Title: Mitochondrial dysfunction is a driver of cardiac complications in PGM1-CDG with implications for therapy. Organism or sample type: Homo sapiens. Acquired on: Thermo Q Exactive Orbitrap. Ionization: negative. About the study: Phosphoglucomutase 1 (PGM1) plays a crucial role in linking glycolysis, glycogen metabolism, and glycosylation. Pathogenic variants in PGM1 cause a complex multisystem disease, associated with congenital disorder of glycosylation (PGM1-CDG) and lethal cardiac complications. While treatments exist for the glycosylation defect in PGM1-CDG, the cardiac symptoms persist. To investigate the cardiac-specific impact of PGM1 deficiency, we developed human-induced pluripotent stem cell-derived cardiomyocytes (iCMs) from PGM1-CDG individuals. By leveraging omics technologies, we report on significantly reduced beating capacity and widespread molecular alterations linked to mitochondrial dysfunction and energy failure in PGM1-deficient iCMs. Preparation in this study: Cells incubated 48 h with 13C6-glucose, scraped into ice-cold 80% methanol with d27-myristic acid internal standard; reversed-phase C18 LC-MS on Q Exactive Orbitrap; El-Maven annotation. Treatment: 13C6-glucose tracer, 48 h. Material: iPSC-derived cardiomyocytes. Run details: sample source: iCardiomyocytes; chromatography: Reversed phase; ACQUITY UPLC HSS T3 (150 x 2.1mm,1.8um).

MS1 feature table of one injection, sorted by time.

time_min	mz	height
23.71	343.259	8.4e6
23.71	295.202	1.1e6
23.71	329.244	7.2e5
23.71	296.186	2.2e6
23.73	411.322	2.4e6
23.74	353.280	4.0e6
23.74	455.312	2.0e6
23.74	147.030	5.4e5
23.75	125.097	4.6e5
23.76	212.165	9.6e6
23.76	207.150	3.4e6
23.77	224.166	1.4e6
23.77	169.048	7.6e5
23.77	200.166	7.4e5
23.77	507.344	4.9e5
23.78	279.207	4.9e5
23.81	340.212	5.3e6
23.81	214.145	3.9e6
23.81	220.098	5.1e5
23.83	130.944	1.4e7
23.84	270.134	7.9e6
23.87	243.171	6.3e5
23.87	281.223	4.7e5
23.88	223.020	1.9e6
23.88	199.134	8.4e5
23.88	113.022	5.7e5
23.88	355.223	4.8e5
23.89	213.113	1.1e7
23.89	127.001	1.8e6
23.89	169.123	1.5e6
23.90	510.329	5.4e5
23.91	286.166	1.9e6
23.91	370.259	8.3e5
23.92	541.422	5.6e5
23.92	229.144	4.8e5
23.93	300.181	1.4e7
23.93	240.160	1.3e7
23.93	222.150	3.0e6
23.93	123.082	1.5e6
23.93	467.313	1.2e6
23.94	182.119	9.8e5
23.95	224.093	7.0e5
23.95	276.137	4.8e5
23.96	215.129	3.3e6
23.99	282.171	2.7e6
23.99	283.103	1.3e6
23.99	370.186	8.5e5
24.00	129.092	1.4e6
24.01	170.155	7.5e6
24.01	452.214	2.3e6
24.01	483.308	2.2e6
24.01	485.323	1.0e6
24.01	357.238	6.5e5
24.01	325.145	5.8e5
24.01	582.449	4.5e5
24.03	342.064	2.2e6
24.03	114.092	1.0e6
24.03	243.137	7.7e5
24.04	485.287	3.8e6
24.05	324.142	3.6e6
24.05	242.133	1.6e6
24.05	98.061	4.5e5
24.06	198.150	1.2e6
24.06	272.150	6.4e5
24.06	254.176	5.7e5
24.07	253.192	3.3e6
24.07	208.098	9.0e5
24.07	242.134	8.8e5
24.07	525.428	4.5e5
24.10	315.228	4.8e5
24.11	208.134	3.1e6
24.11	250.181	7.1e5
24.12	223.095	1.0e6
24.12	494.334	8.4e5
24.12	241.156	7.4e5
24.12	275.205	5.7e5
24.12	443.385	4.8e5
24.13	294.170	3.8e6
24.13	270.091	1.3e6
24.13	366.262	1.1e6
24.13	169.012	4.9e5
24.13	223.083	4.7e5
24.13	526.166	4.5e5
24.14	223.145	2.9e6
24.14	242.148	1.0e6
24.14	397.307	7.2e5
24.14	169.017	7.0e5
24.15	274.202	3.9e6
24.15	251.132	1.3e6
24.15	316.212	5.4e5
24.16	328.212	2.2e6
24.16	354.191	4.7e5
24.17	130.944	1.6e7
24.17	513.355	4.9e5
24.18	268.191	2.3e6
24.18	330.228	2.1e6
24.18	255.072	7.7e5
24.18	270.087	1.6e6
24.18	270.207	1.3e6
24.18	337.285	9.8e5
